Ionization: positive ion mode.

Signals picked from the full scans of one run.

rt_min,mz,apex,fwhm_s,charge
1.16,324.984,3.9e2,12,1
1.16,628.028,8.4e1,9,-
1.16,321.976,7.4e1,9,-
1.16,277.045,5.5e1,14,-
1.16,236.966,5.0e1,17,-
1.16,317.982,3.8e1,10,-
1.16,492.001,3.0e1,11,-
1.16,157.024,2.6e1,7,-
1.16,586.905,2.5e1,4,-
1.17,628.019,9.9e1,8,-
1.17,322.983,5.8e1,8,-
1.17,630.020,5.1e1,15,-
1.17,386.003,3.6e1,8,-
1.17,169.985,3.0e1,12,-
1.19,394.007,3.5e1,7,-
1.21,476.029,3.7e1,11,-
1.21,146.072,3.3e1,14,-
1.21,178.042,3.2e1,9,-
1.21,460.047,2.5e1,5,-
1.22,494.997,4.2e1,17,-
1.22,411.029,3.3e1,27,-
1.22,187.991,2.5e1,7,-
1.29,184.995,6.9e1,19,-
1.29,141.002,5.0e1,11,-
1.33,118.092,1.3e2,6,-
1.33,479.981,1.3e2,3,-
1.34,243.992,2.8e1,11,-
1.36,130.092,1.9e2,6,-
1.36,141.004,4.9e1,15,-
1.43,169.045,3.6e1,7,-
1.45,141.968,4.3e1,13,-
1.48,157.982,1.6e2,5,-
1.48,150.066,7.6e1,6,-
1.50,179.056,9.2e1,5,-
1.50,142.997,2.9e1,11,-
1.50,281.067,2.8e1,14,-
1.51,308.102,1.0e3,7,1
1.51,745.176,9.6e1,5,-
1.51,251.084,5.4e1,5,-
1.55,497.994,6.7e1,8,-
1.55,700.054,5.9e1,6,-
1.55,732.078,5.7e1,8,1
1.55,276.014,5.4e1,6,-
1.55,706.044,3.6e1,4,-
1.55,533.001,3.3e1,5,-
1.56,358.113,9.6e2,4,1
1.56,196.054,9.5e2,5,1
1.56,493.996,4.7e2,7,1
1.56,931.062,3.7e2,5,-
1.56,933.060,2.8e2,5,-
1.56,795.183,2.6e2,4,-
1.56,928.053,2.0e2,5,-
1.56,411.029,1.1e2,6,-
1.56,146.071,1.0e2,6,-
1.56,935.058,9.7e1,4,-
1.56,930.052,8.5e1,5,-
1.56,476.026,8.4e1,6,-
1.56,491.998,8.2e1,9,1
1.56,396.073,7.5e1,4,-
1.56,178.042,7.1e1,8,-
1.56,414.041,6.9e1,8,-
1.56,700.044,5.3e1,7,1
1.56,128.058,5.1e1,5,-
1.56,467.989,4.9e1,7,-
1.56,851.108,4.5e1,5,-
1.56,132.056,4.2e1,5,-
1.56,297.096,3.7e1,20,-
1.56,461.998,3.7e1,8,-
1.56,460.043,3.1e1,6,-
1.56,961.018,2.5e1,4,-
1.58,414.036,6.8e1,6,-
1.58,178.047,5.0e1,11,-
1.58,145.056,2.5e1,10,-
1.62,100.513,2.5e1,13,-
1.63,141.003,7.1e1,6,-
1.63,117.967,2.7e1,8,-
1.65,378.998,2.9e1,7,-
1.68,130.055,7.6e1,7,-
1.68,231.985,3.7e1,10,-
1.68,277.047,3.5e1,9,-
1.70,366.112,3.8e1,12,-
1.70,217.969,3.3e1,10,-
1.70,231.989,3.2e1,10,-
1.70,281.069,2.8e1,5,-
1.70,301.993,2.6e1,7,-
1.72,213.974,3.4e2,10,1
1.72,255.002,3.1e2,10,1
1.72,256.989,2.3e2,9,-
1.72,326.983,1.6e2,8,-
1.72,228.979,1.0e2,10,-
1.72,169.984,4.4e1,9,-
1.72,224.985,2.9e1,5,-
1.73,141.988,4.3e1,8,-
1.73,277.042,3.0e1,5,-
1.73,258.990,2.4e1,11,-
1.75,285.949,2.7e1,3,-
1.80,143.966,2.0e2,93,-
1.80,145.962,9.9e1,27,-
1.82,101.971,5.4e1,65,-
1.82,139.996,3.7e1,78,-
1.82,142.999,3.4e1,31,-
1.85,184.995,7.5e1,36,-
1.87,424.120,1.8e2,10,1
1.87,141.003,5.9e1,79,-
1.90,182.089,1.1e2,3,-
1.90,186.977,6.2e1,11,-
1.90,308.094,2.8e1,4,-
1.92,307.092,1.4e2,6,2
1.92,101.028,1.0e2,3,-
1.92,171.999,8.1e1,3,-
1.92,165.063,4.9e1,4,-
1.99,133.112,2.6e1,3,-
1.99,154.976,2.6e1,31,-
2.01,343.099,2.4e1,4,-
2.02,508.014,1.9e2,5,-
2.02,510.007,1.3e2,4,-
2.02,210.070,1.2e2,5,-
2.02,192.061,6.4e1,5,-
2.02,160.087,6.3e1,5,-
2.07,132.107,3.0e2,9,-
2.07,496.143,3.3e1,8,-
2.11,186.979,5.9e1,6,-
2.13,141.967,4.8e1,30,-
2.18,145.962,8.5e1,30,-
2.23,154.973,3.1e1,7,-
2.28,321.062,3.2e1,4,-
2.31,141.000,5.3e1,8,-
2.33,184.995,7.2e1,67,-
2.35,186.976,7.1e1,12,-
2.36,113.968,3.3e1,10,-
2.41,146.070,1.5e2,4,-
2.43,209.055,1.1e2,3,-
2.45,154.976,2.7e1,16,-
2.47,141.970,3.9e1,10,-
2.53,186.966,2.9e1,10,-
2.58,240.059,6.8e2,3,-
2.58,120.086,2.9e2,3,-
2.58,241.066,9.3e1,3,-
2.64,138.985,4.4e1,56,-
2.65,384.134,9.6e1,4,-
2.65,141.966,3.6e1,14,-
2.69,308.147,2.7e2,3,-
2.72,154.974,3.0e1,10,-
2.87,536.046,2.2e2,3,-
2.87,220.093,1.5e2,3,-
2.87,188.119,1.0e2,3,-
2.87,492.112,5.0e1,3,-
2.89,192.150,2.3e2,3,-
2.94,145.962,6.7e1,29,-
2.96,154.977,3.2e1,14,-
2.98,154.974,3.7e1,13,-
2.99,157.983,3.9e1,9,-
3.01,130.071,1.5e2,4,-
3.06,113.970,3.6e1,47,-
3.06,125.973,2.7e1,49,-
3.08,485.141,2.5e2,4,1
3.08,115.970,1.5e2,83,-
3.08,117.966,7.6e1,64,-
3.08,133.982,3.1e1,28,-
3.13,392.164,1.3e2,4,-
3.15,478.001,8.3e2,4,1
3.15,342.119,3.7e2,3,-
3.15,180.060,3.4e2,3,-
3.15,162.049,2.3e2,4,-
3.15,132.055,1.1e2,5,-
3.15,114.043,4.2e1,5,-
3.15,145.057,3.3e1,8,-
3.23,139.995,3.8e1,13,-
3.25,191.043,6.7e1,4,-
3.26,141.002,4.8e1,10,-
3.26,138.984,4.2e1,11,-
3.28,141.968,4.1e1,16,-
3.28,138.988,3.7e1,8,-
3.33,186.972,5.1e1,7,-
3.38,252.120,4.3e2,5,-
3.40,202.133,6.0e2,3,-
3.40,415.184,4.1e2,3,-
3.40,254.118,1.6e2,3,-
3.40,184.125,9.9e1,3,-
3.40,472.099,6.6e1,3,-
3.40,218.132,6.4e1,3,-
3.42,552.054,1.2e2,6,-
3.43,207.067,6.0e2,6,-
3.43,130.071,4.5e2,5,1
3.43,369.128,4.2e2,4,-
3.43,507.008,2.1e2,4,1
3.43,503.010,3.7e1,4,-
3.45,422.036,5.2e1,6,-
3.45,357.029,4.4e1,5,-
3.45,251.993,2.5e1,5,-
3.50,139.997,2.5e1,4,-
3.52,141.002,4.6e1,10,-
3.57,193.061,1.8e2,6,-
3.57,290.010,4.1e1,4,-
3.59,111.023,3.0e1,11,-
3.60,184.994,5.5e1,8,-
3.64,138.985,4.8e1,15,-
3.64,100.016,4.0e1,7,-
3.66,141.966,4.2e1,22,-
3.66,101.013,2.6e1,16,-
3.71,117.966,8.3e1,78,-
3.76,741.259,9.7e3,3,1
3.76,595.192,1.6e3,3,1
3.76,433.130,1.3e3,4,-
3.76,770.209,3.7e2,4,-
3.76,797.179,2.7e2,4,-
3.76,651.116,1.7e2,5,-
3.76,799.179,1.5e2,3,-
3.76,653.115,7.0e1,6,-
3.76,795.173,7.0e1,5,-
3.76,129.062,4.5e1,4,-
3.76,287.067,3.9e1,6,-
3.76,868.144,3.9e1,4,-
3.76,801.172,3.0e1,5,-
3.77,648.107,4.7e1,7,-
3.81,139.997,2.5e1,6,-
3.86,207.074,2.3e2,5,-
3.86,176.979,4.4e1,5,-
3.86,142.998,2.6e1,11,-
3.89,596.194,4.1e1,3,-
3.91,139.993,2.8e1,7,-
3.96,160.084,4.3e2,4,-
3.96,537.018,1.4e2,4,-
3.96,334.030,4.0e1,5,-
4.00,611.186,3.2e2,6,-
4.00,207.076,4.6e1,6,-
4.01,186.974,5.2e1,10,-
4.05,184.995,6.1e1,38,-
4.10,143.967,1.3e2,88,-
4.11,757.246,4.6e1,9,-
4.15,139.993,3.0e1,7,-
4.22,709.081,4.3e2,4,-
4.22,325.068,3.3e2,5,-
4.22,326.076,2.6e2,6,-
4.22,707.073,2.3e2,4,-
4.22,231.986,1.8e2,4,-
4.22,339.018,1.5e2,3,-
4.22,161.032,1.1e2,6,-
4.22,706.073,1.1e2,3,-
4.22,421.027,8.6e1,5,-
4.22,382.039,8.3e1,7,-
4.22,327.084,8.1e1,4,-
4.22,233.983,8.0e1,5,-
4.22,423.020,5.2e1,7,-
4.22,192.052,4.3e1,6,-
4.23,193.056,8.1e2,6,1
4.28,595.190,1.2e4,4,1
4.28,433.131,8.1e2,4,1
4.28,236.194,3.8e2,4,-
4.28,623.647,2.2e2,4,-
4.28,648.108,1.7e2,4,-
4.28,489.057,1.1e2,5,-
4.28,287.069,6.1e1,5,-
4.28,385.004,3.2e1,8,-
4.34,449.132,9.7e1,5,-
4.37,184.996,5.7e1,7,-
4.39,742.264,5.3e1,7,-
4.40,565.177,5.0e1,5,-
4.40,207.146,3.1e1,4,-
4.42,186.968,5.1e1,12,-
4.45,114.976,2.5e1,4,-
4.47,101.971,4.2e1,69,-
4.47,111.025,3.8e1,13,-
4.49,141.001,5.8e1,48,-
4.49,125.971,2.9e1,29,-
4.51,158.970,8.7e1,68,-
4.52,184.994,5.3e1,32,-
4.52,133.982,3.7e1,66,-
4.61,111.022,3.1e1,9,-
4.62,434.137,8.8e2,5,1
4.62,1213.307,5.8e2,3,1
4.62,676.149,4.0e2,4,1
4.62,694.154,8.3e1,5,-
4.62,635.123,7.2e1,4,-
4.62,1157.383,6.6e1,3,-
4.62,715.149,2.7e1,4,-
4.64,579.194,1.6e4,4,1
4.64,530.085,3.0e2,4,-
4.64,532.073,1.5e2,4,-
4.64,717.175,1.4e2,5,-
4.64,632.113,1.3e2,4,-
4.64,571.110,1.0e2,4,-
4.64,573.110,6.0e1,5,-
4.66,433.130,1.3e3,6,-
4.69,145.961,7.0e1,40,-
4.71,137.972,3.8e1,38,-
4.74,138.987,4.5e1,9,-
4.74,154.976,3.1e1,43,-
4.76,139.997,3.3e1,28,-
4.78,140.960,4.2e1,78,-
4.83,355.134,1.0e2,3,-
4.83,325.123,2.9e1,6,-
4.85,141.000,4.8e1,14,-
4.85,186.969,4.2e1,9,-
4.85,101.971,4.2e1,16,-
4.91,703.177,1.9e2,4,-
4.91,545.152,8.5e1,7,-
4.91,363.082,7.5e1,4,-
4.91,809.081,7.2e1,9,-
4.91,147.052,3.9e1,7,-
4.91,929.730,3.2e1,5,-
4.91,1206.115,2.6e1,6,-
4.91,226.089,2.5e1,8,-
4.93,1077.214,2.7e3,4,1
4.93,647.152,1.5e3,4,-
4.93,1417.301,9.4e2,6,-
4.93,1075.207,8.0e2,4,1
4.93,340.093,7.7e2,10,-
4.93,208.083,6.1e2,5,1
4.93,1419.302,5.7e2,4,-
4.93,323.090,5.2e2,4,-
4.93,341.100,5.2e2,4,-
4.93,1415.301,4.5e2,4,1
4.93,175.046,3.4e2,4,-
4.93,679.182,3.1e2,4,1
4.93,207.490,2.8e2,6,-
4.93,1070.207,2.6e2,4,1
4.93,698.222,2.6e2,5,-
4.93,225.088,1.9e2,4,1
4.93,649.160,1.7e2,5,-
4.93,527.129,1.7e2,6,-
4.93,517.155,1.6e2,7,-
4.93,325.074,1.2e2,10,-
4.93,547.165,1.1e2,3,-
4.93,383.132,9.0e1,4,-
4.93,331.134,9.0e1,4,-
4.93,1062.179,8.3e1,4,-
4.93,1045.235,7.3e1,6,-
4.93,776.121,6.7e1,4,1
4.93,789.156,4.8e1,4,-
4.93,176.053,4.7e1,10,-
4.93,477.054,3.5e1,10,-
4.95,353.033,2.2e2,8,-
4.95,231.986,2.0e2,11,-
4.95,477.061,4.3e1,7,-
4.95,1047.198,3.4e1,7,-
4.95,177.063,3.0e1,6,-
4.95,767.123,2.8e1,9,-
4.97,561.182,1.2e2,6,-
5.00,737.118,2.4e3,4,1
5.00,735.116,6.1e2,4,1
5.00,741.119,2.8e2,8,1
5.00,721.089,9.2e1,6,1
5.00,732.122,9.1e1,8,-
5.00,1130.134,6.4e1,5,-
5.00,386.166,4.6e1,6,-
5.00,187.993,3.2e1,11,-
5.02,397.024,6.6e2,4,1
5.02,358.127,5.6e2,6,1
5.02,531.052,3.0e2,4,1
5.02,734.112,2.9e2,4,-
5.02,339.086,2.6e2,9,-
5.02,435.045,2.0e2,7,-
5.02,436.036,1.9e2,5,1
5.02,207.426,1.3e2,3,-
5.02,233.983,8.4e1,10,-
5.02,1133.142,7.0e1,4,-
5.02,401.018,6.6e1,6,-
5.02,863.011,4.3e1,4,-
5.02,487.005,3.2e1,11,-
5.02,654.977,2.8e1,6,-
5.05,114.043,1.4e2,4,-
5.07,178.044,2.0e2,6,-
5.07,177.066,3.6e1,5,-
5.07,133.981,3.0e1,12,-
5.10,140.997,4.9e1,5,-
5.12,355.129,4.1e1,8,-
5.14,187.935,2.7e1,5,-
5.15,143.967,1.3e2,560,1
5.15,101.971,4.8e1,68,-
5.17,186.973,5.9e1,15,-
5.22,182.972,2.5e1,14,-
5.25,111.025,4.9e1,6,-
5.25,140.960,3.9e1,20,-
5.31,154.973,2.7e1,7,-
5.34,440.089,3.9e1,4,-
5.34,488.150,2.8e1,3,-
5.34,178.998,2.5e1,32,-
5.39,130.973,2.7e1,16,-
5.41,141.963,4.3e1,10,-
5.42,139.996,3.8e1,30,-
5.46,465.115,4.3e2,4,-
5.46,575.200,3.2e2,3,-
5.48,207.075,6.1e1,6,-
5.49,184.995,6.0e1,40,-
5.49,137.972,4.7e1,128,-
5.49,154.973,3.4e1,7,-
5.54,111.025,4.8e1,3,-
5.54,207.073,2.5e1,9,-
5.56,130.975,2.4e1,8,-
5.58,139.992,3.0e1,8,-
5.63,182.972,2.8e1,40,-
5.70,117.966,8.9e1,310,-
5.73,133.982,4.4e1,75,-
5.75,202.136,8.1e1,4,-
5.75,141.005,3.9e1,14,-
5.78,207.078,2.6e1,15,-
5.85,145.962,6.7e1,57,-
5.88,457.230,4.3e1,9,-
5.90,187.937,3.4e1,24,-
